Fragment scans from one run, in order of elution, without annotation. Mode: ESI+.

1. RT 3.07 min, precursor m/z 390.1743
strong (>30%): 345.669 272.131 300.140 346.174 381.662
medium (5-30%): 120.082 70.066 238.098 116.071 203.102 245.111 382.159 101.072 197.129

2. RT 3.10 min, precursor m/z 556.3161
strong (>30%): 247.110 245.113 211.144
medium (5-30%): 183.149 248.114 326.209 70.066 120.081 556.317 310.213 229.154 346.180 197.127 136.076

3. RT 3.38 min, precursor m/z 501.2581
strong (>30%): 230.113 70.066 155.082
medium (5-30%): 213.087 337.222 136.078 183.149 231.116 217.132 233.128 261.124 120.080 127.087 133.060

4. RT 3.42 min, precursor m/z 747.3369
strong (>30%): 747.339 244.164 357.112
medium (5-30%): 226.154 147.114 70.067 245.168 329.115 129.102 489.237
weak (<5%): 358.113 504.180 232.061 260.055

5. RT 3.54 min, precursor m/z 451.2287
strong (>30%): 178.085 120.044 188.071
medium (5-30%): 206.080 229.155 70.067 116.071 207.082 125.084 215.138 211.178 409.172 387.221 435.195

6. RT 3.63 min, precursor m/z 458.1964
strong (>30%): 229.154
medium (5-30%): 70.066 202.053 154.050 230.157
weak (<5%): 231.158 183.149 116.069 235.120 230.051 120.082 281.140 153.072 155.015

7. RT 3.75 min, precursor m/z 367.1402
strong (>30%): 211.086 367.138
medium (5-30%): 238.096 212.089 233.141 289.103 70.067 116.069 210.082 195.089 241.157 109.077 110.074 276.114

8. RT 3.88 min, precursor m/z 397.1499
strong (>30%): 319.118 211.086 365.124
medium (5-30%): 397.149 212.087 195.091 320.123 238.096 366.128 264.074 132.067 198.079
weak (<5%): 321.122 223.088

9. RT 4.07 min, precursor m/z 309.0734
strong (>30%): 174.036 263.082 172.041
medium (5-30%): 146.027 128.052 211.085 309.073 264.086 206.087 206.013 176.031 100.021 180.086 132.046

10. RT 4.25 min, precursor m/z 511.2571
strong (>30%): 255.112 227.118 283.108
medium (5-30%): 256.118 70.065 229.156 228.125 284.108 234.939 427.164
weak (<5%): 287.965 295.128 146.057 302.884

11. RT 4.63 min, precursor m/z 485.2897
strong (>30%): 412.285 337.253
medium (5-30%): 413.285 227.142 319.242 158.083 338.258 430.295 209.130 470.286 213.163 227.181 295.240 199.147

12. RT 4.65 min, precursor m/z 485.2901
strong (>30%): 412.285 337.252
medium (5-30%): 413.286 319.242 470.288 430.298 209.133 227.142 338.256 158.082 213.164 199.147 159.117 431.300

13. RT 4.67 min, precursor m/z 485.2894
strong (>30%): 412.283 337.252
medium (5-30%): 413.285 319.241 430.295 338.256 227.144 213.162 209.132 199.147 158.083 470.289 225.162 414.288

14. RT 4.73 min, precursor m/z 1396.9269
strong (>30%): 466.317 430.296 448.306 412.285
medium (5-30%): 931.625 467.320 932.628 431.298 449.310 413.288 933.631 468.324
weak (<5%): 337.252 432.302

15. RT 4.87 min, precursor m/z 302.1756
strong (>30%): 240.232 172.075 188.070 302.175
medium (5-30%): 241.237 196.076 158.058 284.165 186.094 200.069 160.990 214.085 159.069 185.082

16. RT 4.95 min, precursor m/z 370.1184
strong (>30%): 209.070 174.054 197.070
medium (5-30%): 210.073 352.108 353.107 162.055 198.076 370.114 229.919
weak (<5%): 181.075 133.975 222.084 144.054

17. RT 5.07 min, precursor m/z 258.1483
strong (>30%): 258.149 198.090 184.075 98.976 159.067
medium (5-30%): 175.062 158.060 199.097 212.107 186.055 172.076 146.058 185.081 162.055

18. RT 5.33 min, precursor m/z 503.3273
strong (>30%): 244.169 260.164
medium (5-30%): 245.173 261.168 242.154
weak (<5%): 246.176 243.159 262.174

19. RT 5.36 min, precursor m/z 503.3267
strong (>30%): 244.169 260.164
medium (5-30%): 261.167 245.172 242.153
weak (<5%): 243.156 246.177 262.167

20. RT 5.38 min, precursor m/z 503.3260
strong (>30%): 244.168 260.163
medium (5-30%): 245.172 261.167 242.152
weak (<5%): 243.156 262.170 246.175 159.068

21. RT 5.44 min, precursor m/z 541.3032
strong (>30%): 282.147
medium (5-30%): 283.147 260.162 301.160 151.042 300.156 299.154 284.155
weak (<5%): 334.908 459.091 84.046 266.154 254.867 261.171

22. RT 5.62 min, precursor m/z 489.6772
strong (>30%): 333.111 342.116 328.102 319.096 268.096
medium (5-30%): 305.081 334.113 314.085 489.679 343.120 298.074 280.065
weak (<5%): 370.098 269.099

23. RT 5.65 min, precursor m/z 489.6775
strong (>30%): 333.112 342.116 319.096
medium (5-30%): 268.096 328.101 305.081 314.087 489.678 334.114 343.119 269.099 370.096 280.064
weak (<5%): 298.074

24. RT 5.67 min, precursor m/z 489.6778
strong (>30%): 333.111 342.117
medium (5-30%): 319.096 268.096 328.101 314.086 489.679 305.081 343.119 334.114 280.065 370.095 298.074
weak (<5%): 269.100

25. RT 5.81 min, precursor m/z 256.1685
strong (>30%): 159.067 256.169 186.054 184.075 185.082 172.074 175.061
medium (5-30%): 146.060 186.090 188.070 173.083 174.054 168.079 198.088

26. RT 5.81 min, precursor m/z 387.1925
strong (>30%): 175.015 331.129
medium (5-30%): 275.069 227.045 119.084 130.084 231.075 332.134 270.139 269.971 97.063 100.990 308.126 185.128

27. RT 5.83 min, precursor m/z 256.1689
strong (>30%): 159.067 256.169 186.054 184.075 172.075 185.082
medium (5-30%): 175.061 188.070 146.059 186.088 174.053 173.082 160.075
weak (<5%): 168.081

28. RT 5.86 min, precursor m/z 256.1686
strong (>30%): 159.067 256.169 184.075 186.054 185.082 172.074
medium (5-30%): 175.063 186.090 146.060 168.080 173.083 188.069 160.075 174.055

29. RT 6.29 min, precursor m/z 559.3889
strong (>30%): 288.195 272.200 270.184
medium (5-30%): 289.198 273.203 271.188
weak (<5%): 292.167 290.202 274.208

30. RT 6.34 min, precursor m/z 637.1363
strong (>30%): 536.089 260.163 276.931 537.092
medium (5-30%): 333.990 637.136 289.009 294.941 175.062 261.168 459.105 538.087 492.117 559.161

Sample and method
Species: Pseudomonas aeruginosa
Instrument: impact
Study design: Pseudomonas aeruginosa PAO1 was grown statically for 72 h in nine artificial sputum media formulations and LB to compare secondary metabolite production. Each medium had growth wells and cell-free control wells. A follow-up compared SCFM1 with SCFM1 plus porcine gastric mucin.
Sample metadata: setting: static 24-well plate, 37 C; medium: LB; time: 72 h; strain: PAO1
Study: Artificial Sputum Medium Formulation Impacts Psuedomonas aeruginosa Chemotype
